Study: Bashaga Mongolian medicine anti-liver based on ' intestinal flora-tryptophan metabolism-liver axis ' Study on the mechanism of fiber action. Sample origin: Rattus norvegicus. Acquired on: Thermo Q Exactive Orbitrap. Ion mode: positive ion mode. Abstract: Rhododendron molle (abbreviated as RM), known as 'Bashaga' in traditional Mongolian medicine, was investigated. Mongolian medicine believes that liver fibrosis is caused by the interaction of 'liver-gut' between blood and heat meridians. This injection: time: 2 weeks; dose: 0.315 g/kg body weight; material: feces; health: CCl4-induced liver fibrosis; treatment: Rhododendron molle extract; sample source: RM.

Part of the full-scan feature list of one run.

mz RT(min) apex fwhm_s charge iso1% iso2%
165.9830 3.26 2.1e6 59 - - -
286.1439 3.26 1.4e6 9 - - -
333.1809 3.26 9.5e5 11 - - -
247.1077 3.26 6.8e5 11 - - -
156.1385 3.26 4.7e5 17 - - -
187.1807 3.26 3.6e5 13 - - -
166.9832 3.26 2.4e5 36 - - -
320.1858 3.26 2.2e5 17 - - -
245.1860 3.29 2.5e6 11 - - -
302.1962 3.29 2.3e6 15 - - -
308.2431 3.29 9.6e5 13 - - -
349.1757 3.29 9.2e5 13 - - -
315.1677 3.29 8.3e5 17 - - -
247.1441 3.29 8.0e5 9 - - -
285.1235 3.29 7.4e5 11 - - -
330.2386 3.29 7.4e5 9 - - -
217.0973 3.29 7.2e5 9 - - -
251.1753 3.29 6.2e5 13 - - -
229.0973 3.29 6.2e5 6 - - -
286.1761 3.29 4.5e5 34 - - -
498.2810 3.29 4.2e5 9 - - -
313.1629 3.29 3.9e5 15 - - -
100.5105 3.29 3.6e5 53 - - -
274.2012 3.29 3.6e5 17 - - -
236.1646 3.29 3.6e5 13 - - -
308.1858 3.29 3.0e5 13 - - -
335.1964 3.29 2.8e5 9 - - -
360.2379 3.29 2.5e5 11 - - -
345.1319 3.29 2.3e5 13 - - -
172.5201 3.33 2.6e6 11 2 12 -
461.2282 3.33 2.3e6 11 - - -
307.9851 3.33 1.3e6 13 - - -
164.0707 3.33 1.2e6 9 - - -
248.1394 3.33 1.1e6 6 - - -
194.1177 3.33 1.0e6 9 - - -
429.2962 3.33 9.8e5 19 - - -
303.0063 3.33 9.7e5 9 - - -
349.0117 3.33 7.5e5 6 - - -
134.0602 3.33 6.4e5 9 - - -
322.2011 3.33 6.2e5 13 - - -
262.1186 3.33 5.8e5 6 - - -
283.2015 3.33 5.6e5 15 - - -
359.2288 3.33 4.8e5 9 - - -
302.2074 3.33 4.7e5 28 - - -
355.2227 3.33 4.3e5 11 - - -
289.1184 3.33 4.0e5 17 - - -
342.2021 3.33 4.0e5 17 - - -
323.1964 3.33 3.3e5 21 - - -
241.1064 3.33 3.3e5 32 - - -
338.2072 3.33 3.1e5 21 - - -
105.0704 3.33 2.8e5 40 - - -
336.1916 3.33 2.7e5 19 - - -
156.1021 3.33 2.6e5 30 - - -
138.0550 3.36 1.3e6 11 - - -
440.1897 3.36 8.3e5 9 - - -
354.1446 3.36 7.1e5 9 - - -
244.0968 3.36 6.9e5 9 - - -
459.2123 3.36 6.5e5 11 - - -
211.1440 3.36 6.4e5 9 - - -
161.1326 3.36 5.7e5 14 - - -
225.1485 3.40 1.2e6 11 - - -
114.0917 3.40 1.2e6 14 - - -
520.2805 3.40 1.1e6 9 - - -
279.1703 3.40 1.1e6 13 - - -
207.1381 3.40 1.1e6 11 - - -
375.1911 3.40 5.1e5 19 - - -
381.1902 3.40 4.7e5 9 - - -
243.1586 3.40 4.0e5 12 - - -
333.2422 3.40 2.2e5 17 - - -
199.9753 3.43 1.7e6 9 - - -
180.9898 3.43 1.5e6 9 - - -
232.1907 3.43 1.3e6 11 - - -
195.9936 3.43 1.2e6 12 - - -
109.5220 3.43 1.2e6 9 - - -
333.1331 3.43 1.2e6 8 - - -
366.2851 3.43 1.2e6 6 - - -
131.5336 3.43 1.0e6 10 - - -
167.0129 3.43 9.8e5 9 - - -
110.5189 3.43 9.6e5 9 - - -
199.9879 3.43 8.1e5 17 - - -
344.2543 3.43 7.8e5 9 - - -
382.1311 3.43 7.4e5 14 - - -
111.5223 3.43 7.0e5 10 - - -
392.2174 3.43 6.2e5 8 - - -
167.9987 3.43 5.8e5 42 - - -
174.0551 3.43 5.5e5 10 - - -
138.4801 3.43 4.8e5 38 - - -
268.1656 3.43 4.2e5 42 - - -
289.1546 3.43 3.6e5 21 - - -
316.2118 3.43 3.6e5 15 - - -
288.1707 3.43 3.5e5 11 - - -
201.1122 3.43 3.1e5 21 - - -
113.0171 3.43 2.8e5 34 - - -
178.0500 3.43 2.8e5 17 - - -
459.3450 3.43 2.7e5 14 - - -
243.1227 3.47 9.1e5 10 - - -
245.1383 3.47 6.8e5 8 - - -
222.0761 3.47 6.5e5 12 - - -
229.1434 3.47 6.1e5 12 - - -
109.1016 3.47 6.0e5 10 - - -
520.4473 3.47 5.7e5 10 - - -
271.1538 3.47 4.1e5 17 - - -
163.1481 3.47 3.7e5 21 - - -
125.0600 3.47 3.6e5 14 - - -
102.0918 3.47 2.7e5 36 - - -
118.0655 3.50 2.5e6 8 - - -
177.1275 3.50 2.2e6 8 - - -
181.1224 3.50 2.1e6 8 - - -
133.1013 3.50 2.0e6 17 - - -
291.1954 3.50 1.9e6 10 - - -
309.2059 3.50 1.9e6 10 1 22 -
251.1642 3.50 1.8e6 8 - - -
462.2882 3.50 1.7e6 6 - - -
217.1588 3.50 1.6e6 8 - - -
267.1205 3.50 1.6e6 8 - - -
411.2850 3.50 1.4e6 12 1 28 -
413.3012 3.50 1.3e6 8 - - -
144.1748 3.50 1.3e6 8 - - -
131.0856 3.50 1.2e6 8 - - -
145.1013 3.50 1.2e6 8 - - -
197.0809 3.50 1.1e6 8 - - -
417.1569 3.50 1.1e6 6 - - -
299.0576 3.50 1.0e6 8 - - -
149.1326 3.50 9.9e5 8 - - -
119.0859 3.50 9.6e5 10 - - -
149.0962 3.50 9.4e5 10 - - -
475.3406 3.50 9.1e5 6 - - -
250.1801 3.50 8.9e5 8 - - -
484.3018 3.50 8.4e5 8 - - -
466.2914 3.50 8.3e5 8 - - -
347.2218 3.50 8.2e5 10 - - -
173.1327 3.50 8.1e5 8 - - -
637.2863 3.50 7.1e5 8 - - -
150.0584 3.50 6.7e5 6 - - -
248.1646 3.50 6.5e5 14 - - -
107.0860 3.50 6.2e5 12 - - -
254.0481 3.50 5.9e5 6 - - -
367.1309 3.50 5.9e5 8 - - -
409.2699 3.50 5.3e5 10 - - -
269.1378 3.50 4.8e5 12 - - -
175.1119 3.50 4.7e5 61 - - -
153.0911 3.50 4.0e5 64 - - -
189.1639 3.50 3.9e5 8 - - -
146.9804 3.50 3.7e5 10 - - -
351.1915 3.50 3.5e5 14 - - -
457.3271 3.50 3.1e5 8 - - -
268.1543 3.50 3.1e5 8 - - -
169.1224 3.50 3.1e5 10 - - -
150.0268 3.50 3.1e5 17 - - -
353.2067 3.50 3.0e5 12 - - -
329.2108 3.50 3.0e5 19 - - -
173.0963 3.50 2.8e5 25 - - -
482.2860 3.50 2.7e5 19 - - -
280.1909 3.50 2.7e5 21 - - -
255.2108 3.50 2.7e5 12 - - -
199.0966 3.50 2.6e5 36 - - -
193.1224 3.53 2.8e6 17 1 14 -
242.1539 3.53 2.0e6 6 - - -
196.0169 3.53 1.7e6 46 - - -
138.9954 3.53 1.1e6 38 - - -
147.1169 3.53 1.1e6 31 - - -
324.0892 3.53 9.0e5 10 - - -
252.1595 3.53 8.1e5 8 - - -
115.9644 3.53 7.1e5 27 - - -
166.9908 3.53 6.9e5 51 - - -
111.9848 3.53 6.3e5 38 - - -
167.1068 3.53 5.2e5 51 - - -
153.9935 3.53 5.0e5 40 - - -
158.9862 3.53 4.5e5 21 - - -
117.0702 3.53 4.3e5 36 - - -
153.0111 3.53 4.2e5 25 - - -
167.9820 3.53 2.9e5 34 - - -
181.9778 3.53 2.5e5 27 - - -
256.1179 3.57 2.7e5 14 - - -
302.5648 3.60 1.1e6 11 3 54 -
209.1537 3.64 7.8e5 13 - - -
227.1641 3.64 6.2e5 11 - - -
165.0912 3.64 5.5e5 66 - - -
266.1387 3.64 4.7e5 9 - - -
161.0962 3.64 4.4e5 57 - - -
283.1544 3.64 4.0e5 31 - - -
593.3331 3.67 2.8e6 11 1 34 -
651.3012 3.67 2.7e6 15 1 34 -
191.0816 3.67 2.1e6 9 - - -
394.2797 3.67 2.0e6 11 - - -
249.1485 3.67 2.0e6 13 - - -
203.1431 3.67 1.7e6 11 - - -
306.1370 3.67 1.5e6 11 - - -
349.2375 3.67 1.3e6 23 - - -
450.2960 3.67 1.0e6 9 - - -
270.0422 3.67 9.8e5 9 - - -
179.1067 3.67 9.6e5 19 - - -
231.1380 3.67 8.1e5 23 - - -
205.1589 3.67 8.0e5 23 - - -
249.0757 3.67 7.9e5 9 - - -
193.0497 3.67 7.9e5 9 - - -
346.2588 3.67 7.8e5 9 - - -
255.1591 3.67 7.1e5 25 - - -
390.2848 3.67 6.5e5 9 - - -
151.1119 3.67 5.6e5 44 - - -
379.3056 3.67 4.7e5 9 - - -
177.1639 3.67 4.3e5 21 - - -
191.1431 3.67 4.0e5 13 - - -
191.0703 3.67 3.8e5 46 - - -
195.1017 3.67 3.7e5 25 - - -
223.0966 3.67 3.6e5 38 - - -
437.1817 3.67 3.4e5 9 - - -
115.0757 3.67 3.4e5 17 - - -
293.1858 3.67 3.2e5 9 - - -
181.0496 3.67 2.7e5 21 - - -
219.0653 3.71 2.6e6 17 - - -
175.0755 3.71 2.0e6 9 - - -
341.1021 3.71 1.5e6 17 - - -
331.1177 3.71 1.4e6 13 - - -
449.3734 3.71 1.1e6 11 - - -
521.3950 3.71 8.8e5 11 - - -
235.1329 3.71 7.4e5 30 - - -
361.1644 3.71 7.1e5 11 - - -
365.1957 3.71 6.8e5 23 - - -
303.1703 3.71 5.8e5 13 - - -
116.1073 3.71 5.7e5 9 - - -
265.1435 3.71 5.5e5 34 - - -
271.0964 3.71 5.3e5 19 - - -
330.2637 3.71 4.7e5 11 - - -
137.0962 3.71 4.6e5 61 - - -
532.2691 3.71 4.2e5 9 - - -
625.3596 3.71 3.9e5 9 - - -
673.2843 3.71 3.9e5 13 - - -
379.1750 3.71 3.1e5 9 - - -
237.0758 3.71 2.9e5 17 - - -
299.1277 3.75 1.8e6 23 - - -
313.2372 3.75 1.1e6 13 - - -
334.1648 3.75 1.0e6 8 - - -
205.0861 3.75 9.7e5 19 - - -
349.2585 3.75 9.6e5 15 - - -
253.1434 3.75 9.1e5 19 - - -
477.4051 3.75 8.8e5 11 - - -
591.3175 3.75 8.7e5 9 - - -
133.0650 3.75 7.1e5 34 - - -
385.2207 3.75 5.9e5 17 - - -
371.1127 3.75 4.6e5 21 - - -
329.2111 3.75 4.4e5 21 - - -
299.1853 3.75 3.3e5 17 - - -
165.1276 3.75 3.3e5 19 - - -
145.0649 3.75 3.3e5 13 - - -
367.2483 3.75 3.1e5 31 - - -
381.2273 3.75 2.9e5 15 - - -
214.2167 3.75 2.8e5 13 - - -
345.2274 3.75 2.4e5 13 - - -
187.0754 3.75 2.2e5 13 - - -
348.1443 3.78 1.5e6 8 - - -
385.0370 3.78 1.5e6 8 - - -
389.1596 3.78 1.4e6 15 - - -
331.2478 3.78 9.2e5 15 - - -
327.2167 3.78 8.0e5 41 - - -
371.2417 3.78 7.4e5 13 - - -
289.1798 3.78 7.0e5 19 - - -
168.1020 3.78 6.4e5 8 - - -
335.1853 3.78 5.9e5 10 - - -
149.0599 3.78 5.8e5 32 - - -
435.2859 3.78 5.7e5 23 - - -
448.2798 3.78 5.4e5 11 - - -
295.1535 3.78 5.0e5 32 - - -
223.1330 3.78 4.5e5 34 - - -
347.1855 3.78 3.4e5 25 - - -
301.1067 3.78 3.0e5 21 - - -
293.1380 3.78 2.7e5 13 - - -
155.1068 3.78 2.6e5 25 - - -
197.0810 3.82 2.2e6 6 - - -
291.1954 3.82 2.1e6 36 1 20 -
359.1490 3.82 2.1e6 11 - - -
151.0755 3.82 1.3e6 11 - - -
251.1279 3.82 1.2e6 13 - - -
123.0443 3.82 1.1e6 11 - - -
341.1385 3.82 9.8e5 8 - - -
351.2163 3.82 8.7e5 66 - - -
177.0547 3.82 7.7e5 21 - - -
383.2048 3.82 7.5e5 17 - - -
398.3100 3.82 7.4e5 15 - - -
281.1747 3.82 7.2e5 32 - - -
452.3242 3.82 7.2e5 11 - - -
325.2009 3.82 6.9e5 34 - - -
273.1675 3.82 6.8e5 15 - - -
413.2513 3.82 6.1e5 23 - - -
297.1690 3.82 5.7e5 34 - - -
432.2963 3.82 5.5e5 8 - - -
135.0806 3.82 5.4e5 34 - - -
189.0910 3.82 4.7e5 51 - - -
347.1127 3.82 4.4e5 33 - - -
409.2200 3.82 4.4e5 66 - - -
635.2599 3.82 4.3e5 8 - - -
123.0807 3.82 4.3e5 28 - - -
407.2047 3.82 4.2e5 21 - - -
261.1485 3.82 4.2e5 47 - - -
339.1793 3.82 4.1e5 32 - - -
381.1896 3.82 3.9e5 17 - - -
491.2989 3.82 3.7e5 11 - - -
205.1224 3.82 3.7e5 64 - - -
414.2851 3.82 3.2e5 17 - - -
337.1634 3.82 3.0e5 17 - - -
627.3380 3.82 3.0e5 15 - - -
244.2272 3.85 2.8e6 11 - - -
311.2216 3.85 2.4e6 15 1 20 -
345.1334 3.85 2.0e6 11 - - -
134.0602 3.85 1.7e6 8 - - -
655.3220 3.85 1.5e6 8 - - -
445.0580 3.85 1.2e6 8 - - -
417.1545 3.85 1.2e6 11 - - -
677.3040 3.85 1.2e6 8 - - -
329.2321 3.85 9.8e5 13 - - -
207.1017 3.85 9.3e5 28 - - -
472.2437 3.85 9.2e5 6 - - -
237.1485 3.85 9.2e5 43 - - -
225.1122 3.85 8.9e5 11 - - -
263.1641 3.85 6.9e5 49 - - -
216.2323 3.85 6.7e5 11 - - -
273.1849 3.85 6.6e5 41 - - -
463.3043 3.85 6.3e5 56 - - -
436.2684 3.85 6.0e5 11 - - -
207.1381 3.85 5.9e5 41 - - -
177.0911 3.85 5.1e5 36 - - -
465.3212 3.85 4.8e5 28 - - -
427.2309 3.85 4.4e5 15 - - -
425.2148 3.85 3.8e5 19 - - -
565.3711 3.85 3.7e5 32 - - -
215.1432 3.85 3.6e5 15 - - -
299.2005 3.85 3.5e5 34 - - -
293.1746 3.85 2.9e5 43 - - -
357.2060 3.85 2.8e5 28 - - -
369.2253 3.89 2.6e6 15 1 20 -
473.1419 3.89 2.3e6 9 - - -
299.0915 3.89 2.1e6 9 - - -
267.1590 3.89 1.6e6 21 - - -
669.2507 3.89 1.6e6 9 - - -
474.2601 3.89 1.5e6 6 - - -
494.3105 3.89 1.5e6 11 - - -
461.3000 3.89 1.5e6 15 - - -
905.3936 3.89 1.4e6 9 1 68 -
435.1650 3.89 1.4e6 11 - - -
347.2428 3.89 1.2e6 13 - - -
319.2266 3.89 9.9e5 34 - - -
647.2688 3.89 9.7e5 9 - - -
247.1693 3.89 9.6e5 21 - - -
476.3002 3.89 8.9e5 8 - - -
265.1798 3.89 8.7e5 28 - - -
467.2759 3.89 8.3e5 15 - - -
429.0949 3.89 8.2e5 8 - - -
187.1482 3.89 7.6e5 28 - - -
233.0809 3.89 6.9e5 17 - - -
283.1904 3.89 6.8e5 21 - - -
443.2173 3.89 5.8e5 15 - - -
323.1851 3.89 5.5e5 32 - - -
341.1956 3.89 4.8e5 23 - - -
125.0963 3.89 4.7e5 19 - - -
611.2476 3.89 4.7e5 8 - - -
217.1225 3.89 4.5e5 38 - - -
357.1340 3.89 4.1e5 15 - - -
343.1180 3.89 4.0e5 19 - - -
305.1751 3.89 4.0e5 38 - - -
153.0547 3.89 3.9e5 28 - - -
147.0805 3.89 3.4e5 55 - - -
433.2201 3.89 3.3e5 41 - - -
311.1852 3.89 3.0e5 11 - - -
201.1275 3.89 3.0e5 21 - - -
181.0146 3.89 3.0e5 17 - - -
443.1312 3.92 2.7e6 11 - - -
421.3063 3.92 2.2e6 19 1 27 -
422.2286 3.92 1.9e6 9 - - -
653.3062 3.92 1.8e6 13 1 45 -
225.0757 3.92 1.8e6 13 - - -
321.1808 3.92 1.7e6 9 - - -
329.1384 3.92 1.1e6 11 - - -
251.2005 3.92 1.0e6 13 - - -
639.2412 3.92 9.1e5 9 - - -
675.2879 3.92 8.7e5 13 - - -
233.1173 3.92 8.3e5 15 - - -
625.2255 3.92 8.2e5 11 - - -
241.1797 3.92 7.8e5 11 - - -
161.0598 3.92 7.1e5 17 - - -
405.1547 3.92 6.1e5 11 - - -
221.0809 3.92 6.1e5 15 - - -
359.2693 3.92 5.7e5 9 - - -
387.1441 3.92 5.3e5 21 - - -
375.2164 3.92 3.7e5 43 - - -
412.2926 3.92 3.0e5 51 - - -
424.1964 3.96 2.0e6 9 - - -
219.1380 3.96 1.1e6 36 - - -
269.2110 3.96 8.5e5 9 - - -
484.3948 3.96 7.0e5 19 - - -
363.2167 3.96 6.4e5 34 - - -
239.0550 3.96 6.0e5 15 - - -
403.1389 3.96 4.5e5 26 - - -
430.2251 3.96 3.5e5 15 - - -
449.3738 3.99 2.4e6 9 - - -
181.0859 3.99 2.3e6 19 - - -
363.1800 3.99 2.0e6 11 - - -
909.4248 3.99 1.6e6 9 - - -
367.2099 3.99 1.5e6 32 - - -
639.2905 3.99 1.4e6 11 1 42 -
480.3170 3.99 1.4e6 9 - - -
